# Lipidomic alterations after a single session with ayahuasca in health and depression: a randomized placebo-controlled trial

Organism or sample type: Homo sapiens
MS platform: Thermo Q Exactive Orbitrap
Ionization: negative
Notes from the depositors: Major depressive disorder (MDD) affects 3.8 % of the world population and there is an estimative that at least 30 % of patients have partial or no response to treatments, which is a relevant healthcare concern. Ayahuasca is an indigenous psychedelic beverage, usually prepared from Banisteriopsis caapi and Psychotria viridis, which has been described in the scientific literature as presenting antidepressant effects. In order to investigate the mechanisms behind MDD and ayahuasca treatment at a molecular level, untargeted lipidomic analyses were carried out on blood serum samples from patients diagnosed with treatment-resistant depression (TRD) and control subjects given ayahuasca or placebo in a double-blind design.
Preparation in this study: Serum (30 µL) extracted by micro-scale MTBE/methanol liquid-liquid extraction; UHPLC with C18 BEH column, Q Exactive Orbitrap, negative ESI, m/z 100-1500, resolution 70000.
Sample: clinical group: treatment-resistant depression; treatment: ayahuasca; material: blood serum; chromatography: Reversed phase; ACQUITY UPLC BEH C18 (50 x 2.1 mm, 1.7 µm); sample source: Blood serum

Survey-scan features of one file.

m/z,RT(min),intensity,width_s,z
330.893,8.64,1.7e5,14,-
168.020,8.64,1.7e5,22,-
280.236,8.64,1.6e5,6,-
227.165,8.64,1.4e5,6,-
293.891,8.64,1.3e5,7,-
467.231,8.64,1.1e5,10,-
548.314,8.65,3.7e5,12,-
370.868,8.65,2.2e5,5,-
146.969,8.65,1.8e5,7,-
264.946,8.65,1.6e5,6,-
241.181,8.65,1.0e5,7,-
242.176,8.66,3.2e5,27,-
382.012,8.66,2.8e5,8,-
694.247,8.66,2.6e5,12,-
224.993,8.66,2.2e5,6,-
125.097,8.66,1.4e5,12,-
178.095,8.66,1.0e5,7,-
267.233,8.67,2.8e5,14,-
412.896,8.67,2.7e5,29,-
327.180,8.67,2.3e5,24,-
471.262,8.67,1.5e5,4,-
234.158,8.67,1.4e5,6,-
127.996,8.67,1.4e5,8,-
162.019,8.67,1.1e5,4,-
509.352,8.68,4.0e5,11,-
373.186,8.68,2.2e5,30,-
394.981,8.68,1.6e5,4,-
438.277,8.68,1.5e5,17,-
300.081,8.68,1.5e5,5,-
448.998,8.68,1.5e5,6,-
224.023,8.68,1.3e5,6,-
909.550,8.69,2.9e5,6,-
841.577,8.69,2.0e5,17,-
691.339,8.69,1.7e5,4,-
466.583,8.69,1.6e5,9,-
305.160,8.69,1.4e5,6,-
276.943,8.69,1.3e5,6,-
197.309,8.69,1.2e5,9,-
835.534,8.71,3.5e5,5,-
463.328,8.71,3.0e5,15,-
407.293,8.71,2.5e5,6,-
199.045,8.71,2.4e5,19,-
168.030,8.71,1.3e5,6,-
542.300,8.72,3.2e5,63,-
625.287,8.72,2.1e5,10,-
532.287,8.72,1.9e5,6,-
199.134,8.72,1.9e5,13,-
378.059,8.72,1.5e5,6,-
217.108,8.72,1.4e5,5,-
375.166,8.72,1.2e5,7,-
846.622,8.73,4.1e5,40,1
515.281,8.73,3.2e5,16,-
391.306,8.73,3.2e5,19,-
691.560,8.73,3.2e5,25,-
816.576,8.73,2.6e5,18,-
586.334,8.73,2.4e5,32,-
637.305,8.73,2.4e5,15,-
259.119,8.73,2.2e5,8,-
731.477,8.73,1.8e5,5,-
681.302,8.73,1.8e5,4,-
509.334,8.73,1.7e5,22,-
593.515,8.73,1.6e5,7,-
403.197,8.73,1.6e5,9,-
628.344,8.73,1.4e5,4,-
141.024,8.73,1.3e5,9,-
325.311,8.74,4.1e5,40,-
417.341,8.74,4.0e5,19,-
465.361,8.74,3.7e5,63,-
641.261,8.74,3.6e5,30,-
495.442,8.74,2.5e5,17,-
336.964,8.74,1.9e5,42,-
243.160,8.74,1.8e5,17,-
371.170,8.74,1.8e5,14,-
372.304,8.75,4.3e5,6,-
126.905,8.75,2.2e5,10,-
374.301,8.75,2.0e5,4,-
221.067,8.75,1.2e5,16,-
497.316,8.77,3.6e5,15,-
116.921,8.77,2.9e5,66,-
172.142,8.77,2.7e5,29,-
396.983,8.77,2.1e5,29,-
271.119,8.77,2.1e5,31,-
157.050,8.77,1.5e5,30,-
343.176,8.77,1.5e5,7,-
389.182,8.77,1.2e5,11,-
116.328,8.78,3.4e5,63,-
715.286,8.78,3.3e5,6,-
855.592,8.78,3.2e5,19,-
431.228,8.78,2.9e5,14,-
717.462,8.78,2.5e5,14,-
156.981,8.78,2.4e5,6,-
605.251,8.78,2.3e5,16,-
537.487,8.78,2.2e5,26,-
778.588,8.78,2.0e5,7,-
588.307,8.78,1.9e5,11,-
140.972,8.78,1.8e5,110,-
485.213,8.78,1.8e5,17,-
581.514,8.78,1.8e5,7,-
421.300,8.78,1.7e5,4,-
418.325,8.78,1.7e5,4,-
141.061,8.78,1.6e5,21,-
465.568,8.79,4.3e5,8,-
671.296,8.79,3.4e5,38,-
228.045,8.79,3.4e5,32,-
365.032,8.79,2.8e5,52,-
967.552,8.79,2.8e5,4,-
135.045,8.79,2.4e5,31,-
437.025,8.79,2.4e5,29,-
603.307,8.79,2.3e5,4,-
839.572,8.79,2.3e5,9,-
633.494,8.79,2.3e5,4,-
621.262,8.79,2.0e5,6,-
257.103,8.79,1.8e5,11,-
476.985,8.79,1.8e5,7,-
551.342,8.79,1.8e5,11,-
156.005,8.79,1.7e5,9,-
123.902,8.79,1.6e5,6,-
116.453,8.79,1.6e5,47,-
558.300,8.79,1.6e5,6,-
101.061,8.79,1.5e5,4,-
285.207,8.80,1.7e5,26,-
341.196,8.80,1.5e5,6,-
412.951,8.80,1.5e5,7,-
203.991,8.81,1.7e5,39,-
276.943,8.81,1.6e5,4,-
495.318,8.83,1.9e5,25,-
227.165,8.83,1.4e5,4,-
301.078,8.83,1.4e5,8,-
275.150,8.83,1.3e5,6,-
141.011,8.84,3.8e5,19,-
408.286,8.84,2.4e5,11,-
319.034,8.84,2.4e5,4,-
521.278,8.85,4.2e5,50,-
216.992,8.85,4.2e5,35,-
545.228,8.85,1.7e5,7,-
604.252,8.86,4.1e5,19,-
565.268,8.86,3.5e5,56,-
517.279,8.86,2.3e5,13,-
389.290,8.86,2.1e5,37,-
301.011,8.86,1.4e5,10,-
465.243,8.87,2.6e5,6,-
625.287,8.87,2.5e5,24,-
766.288,8.87,2.0e5,27,-
425.364,8.87,1.8e5,24,-
229.108,8.87,1.8e5,12,-
366.270,8.87,1.7e5,12,-
203.029,8.87,1.5e5,10,-
433.316,8.87,1.5e5,7,-
341.233,8.87,1.4e5,5,-
137.027,8.89,4.2e5,27,-
417.212,8.89,3.5e5,36,-
597.218,8.89,2.4e5,22,-
844.606,8.89,2.3e5,19,-
217.108,8.89,2.0e5,13,-
271.228,8.89,2.0e5,19,-
415.234,8.89,1.5e5,6,-
213.015,8.89,1.5e5,7,-
393.171,8.89,1.4e5,4,-
159.979,8.89,1.3e5,8,-
403.196,8.89,1.3e5,9,-
465.567,8.90,4.1e5,8,-
217.014,8.90,3.6e5,9,-
522.238,8.90,3.1e5,19,-
519.349,8.90,2.9e5,20,-
693.301,8.90,2.7e5,33,-
465.234,8.90,2.4e5,6,-
716.288,8.90,1.9e5,8,-
695.246,8.90,1.8e5,6,-
397.331,8.90,1.6e5,7,-
282.252,8.90,1.6e5,16,-
778.587,8.90,1.6e5,5,-
457.998,8.90,1.6e5,10,-
563.274,8.91,4.6e5,22,-
633.494,8.91,1.7e5,6,-
364.986,8.91,1.7e5,24,-
663.528,8.91,1.5e5,8,-
173.045,8.91,1.3e5,6,-
264.160,8.92,3.1e5,4,-
156.944,8.92,2.1e5,7,-
345.228,8.92,1.3e5,12,-
495.345,8.93,3.1e5,9,-
287.045,8.93,2.1e5,28,-
225.113,8.93,1.8e5,10,-
370.869,8.93,1.5e5,8,-
434.860,8.93,1.5e5,6,-
224.023,8.93,1.4e5,9,-
853.534,8.95,1.9e5,4,-
146.969,8.95,1.7e5,9,-
256.946,8.95,1.6e5,7,-
466.265,8.97,2.7e5,7,-
387.203,8.97,2.2e5,11,-
112.982,8.97,1.7e5,13,-
466.433,8.97,1.5e5,6,-
441.018,8.98,2.9e5,11,-
199.134,8.98,2.2e5,17,-
664.320,8.98,1.5e5,6,-
241.181,8.98,1.3e5,8,-
841.578,8.98,1.2e5,6,-
319.034,8.99,1.9e5,11,-
567.224,8.99,1.6e5,6,-
227.165,8.99,1.4e5,7,-
629.339,9.00,2.4e5,24,-
466.041,9.00,2.1e5,51,-
621.262,9.00,2.1e5,19,-
224.993,9.00,1.9e5,13,-
369.301,9.00,1.9e5,27,-
377.004,9.00,1.8e5,15,-
209.004,9.00,1.6e5,9,-
461.240,9.00,1.3e5,6,-
697.327,9.02,4.6e5,12,1
547.296,9.02,4.2e5,27,-
525.309,9.02,3.5e5,35,-
401.219,9.02,2.9e5,5,-
793.568,9.02,2.5e5,48,-
548.298,9.02,2.5e5,24,-
304.964,9.02,2.4e5,24,-
637.306,9.02,2.4e5,49,-
913.557,9.02,2.3e5,9,-
132.868,9.02,2.1e5,89,-
336.910,9.02,1.9e5,9,-
116.579,9.02,1.9e5,65,-
442.979,9.02,1.6e5,29,-
158.989,9.02,1.3e5,7,-
487.290,9.03,3.2e5,54,-
141.011,9.03,3.0e5,8,-
116.204,9.03,2.0e5,57,-
346.177,9.03,1.8e5,3,-
629.300,9.03,1.8e5,7,-
394.981,9.03,1.8e5,9,-
255.949,9.03,1.8e5,10,-
239.129,9.03,1.7e5,11,-
418.914,9.03,1.6e5,8,-
354.014,9.03,1.5e5,6,-
231.087,9.03,1.1e5,5,-
174.992,9.04,2.3e5,84,-
274.962,9.04,2.2e5,24,-
248.080,9.04,2.0e5,24,-
211.134,9.04,2.0e5,15,-
217.088,9.04,1.9e5,46,-
358.946,9.04,1.4e5,11,-
216.993,9.05,4.4e5,21,-
485.213,9.05,1.8e5,8,-
101.061,9.05,1.6e5,16,-
345.155,9.05,1.5e5,4,-
366.271,9.05,1.5e5,7,-
433.208,9.05,1.3e5,9,-
561.325,9.07,2.0e5,10,-
336.964,9.07,1.9e5,7,-
241.145,9.07,1.7e5,4,-
264.946,9.07,1.5e5,7,-
509.316,9.08,1.6e5,17,-
270.252,9.08,1.5e5,9,-
465.253,9.09,4.4e5,9,-
776.615,9.09,2.1e5,22,-
433.316,9.09,2.0e5,26,-
643.356,9.09,1.6e5,13,-
479.306,9.09,1.5e5,10,-
389.181,9.09,1.4e5,11,-
202.030,9.10,3.5e5,7,-
141.023,9.10,3.4e5,4,-
717.462,9.10,1.9e5,7,-
487.209,9.10,1.7e5,5,-
283.191,9.10,1.5e5,8,-
217.108,9.11,1.6e5,19,-
411.348,9.11,1.6e5,13,-
156.981,9.11,1.5e5,24,-
387.274,9.11,1.4e5,6,-
257.239,9.11,1.4e5,9,-
178.095,9.11,1.3e5,6,-
289.129,9.11,1.2e5,8,-
463.328,9.12,2.4e5,15,-
577.520,9.12,1.8e5,12,-
681.302,9.12,1.7e5,7,-
517.279,9.12,1.7e5,9,-
407.187,9.12,1.4e5,7,-
845.674,9.14,2.6e5,14,-
118.918,9.14,2.4e5,34,-
582.377,9.14,2.3e5,12,-
271.119,9.14,2.1e5,4,-
229.108,9.14,2.0e5,15,-
156.998,9.14,1.8e5,30,-
305.161,9.14,1.6e5,7,-
407.294,9.14,1.5e5,6,-
339.327,9.15,4.3e5,29,1
676.292,9.15,2.9e5,15,-
187.098,9.15,2.4e5,92,-
360.017,9.15,2.1e5,80,-
588.306,9.15,2.0e5,19,-
201.077,9.15,1.8e5,14,-
532.287,9.15,1.6e5,10,-
425.364,9.15,1.5e5,5,-
282.252,9.15,1.4e5,4,-
231.087,9.15,1.2e5,5,-
365.342,9.16,3.1e5,5,-
219.999,9.16,1.4e5,6,-
525.330,9.17,3.5e5,9,-
216.919,9.17,2.1e5,10,-
768.315,9.17,1.9e5,5,-
200.174,9.17,1.5e5,6,-
194.989,9.17,1.5e5,14,-
200.945,9.17,1.3e5,5,-
183.033,9.18,2.9e5,22,-
563.277,9.20,3.0e5,7,-
465.049,9.20,2.6e5,4,-
466.265,9.20,1.7e5,6,-
313.238,9.20,1.3e5,10,-
217.014,9.21,3.9e5,4,-
329.160,9.21,1.9e5,5,-
287.045,9.21,1.9e5,8,-
157.051,9.21,1.6e5,14,-
692.338,9.21,1.5e5,7,-
112.982,9.21,1.4e5,4,-
614.984,9.21,1.4e5,13,-
255.124,9.21,1.3e5,9,-
761.582,9.21,1.2e5,6,-
415.197,9.21,1.2e5,5,-
276.932,9.21,1.1e5,6,-
767.288,9.22,1.4e5,4,-
298.247,9.22,1.3e5,8,-
412.951,9.22,1.3e5,9,-
300.081,9.23,2.2e5,35,-
465.244,9.23,1.7e5,11,-
271.228,9.23,1.6e5,68,-
563.283,9.25,2.1e5,11,-
241.145,9.25,1.8e5,6,-
449.098,9.25,1.7e5,18,-
197.963,9.25,1.6e5,6,-
434.861,9.25,1.6e5,16,-
301.129,9.25,1.5e5,6,-
364.986,9.25,1.4e5,9,-
354.014,9.25,1.4e5,10,-
787.597,9.26,2.5e5,14,-
243.160,9.26,2.0e5,16,-
403.197,9.26,2.0e5,24,-
216.918,9.26,2.0e5,58,-
465.567,9.26,1.9e5,5,-
343.176,9.26,1.7e5,28,-
199.134,9.26,1.7e5,55,-
245.103,9.26,1.4e5,8,-
379.252,9.26,1.3e5,11,-
252.979,9.26,1.2e5,8,-
216.994,9.27,3.5e5,13,-
180.067,9.27,1.8e5,60,-
378.985,9.27,1.6e5,25,-
264.946,9.27,1.6e5,7,-
213.114,9.27,1.3e5,9,-
863.564,9.28,1.7e5,6,-
345.155,9.28,1.5e5,6,-
125.097,9.28,1.4e5,8,-
517.280,9.28,1.4e5,14,-
371.170,9.28,1.2e5,5,-
239.129,9.29,2.1e5,24,-
642.542,9.29,2.0e5,9,-
327.254,9.29,1.7e5,16,-
840.575,9.29,1.6e5,9,-
275.150,9.29,1.2e5,6,-
317.197,9.29,1.2e5,11,-
134.865,9.29,1.2e5,21,-
508.481,9.29,9.6e4,5,-
866.582,9.30,3.6e5,14,-
640.571,9.30,2.3e5,7,-
361.187,9.30,1.5e5,24,-
234.158,9.32,1.9e5,31,-
113.061,9.32,1.4e5,17,-
535.386,9.32,1.4e5,8,-
788.601,9.32,1.3e5,9,-
127.996,9.32,1.2e5,5,-
269.140,9.32,1.2e5,9,-
155.108,9.33,1.4e5,7,-
196.994,9.33,1.3e5,5,-
148.970,9.33,1.2e5,13,-
433.208,9.33,1.1e5,7,-
639.568,9.34,3.9e5,11,-
465.254,9.35,2.0e5,5,-
315.181,9.35,1.5e5,9,-
176.981,9.35,1.5e5,6,-
776.615,9.35,1.5e5,14,-
445.243,9.35,1.2e5,11,-
194.989,9.35,1.2e5,6,-
621.299,9.36,3.0e5,52,-
492.246,9.36,1.6e5,10,-
301.011,9.36,1.6e5,27,-
201.077,9.36,1.5e5,4,-
393.267,9.36,1.5e5,6,-
371.208,9.36,1.4e5,9,-
946.580,9.36,1.4e5,11,-
428.915,9.36,1.3e5,8,-
206.980,9.36,1.1e5,6,-
217.013,9.38,3.8e5,9,-
465.581,9.38,2.1e5,5,-
801.263,9.38,2.0e5,30,-
548.298,9.38,1.7e5,4,-
245.997,9.38,1.0e5,7,-
517.301,9.39,2.4e5,37,-
681.302,9.39,2.0e5,16,-
387.203,9.39,1.7e5,51,-
298.247,9.39,1.2e5,4,-
353.342,9.39,1.2e5,10,-
135.045,9.40,1.9e5,13,-
463.328,9.40,1.7e5,27,-
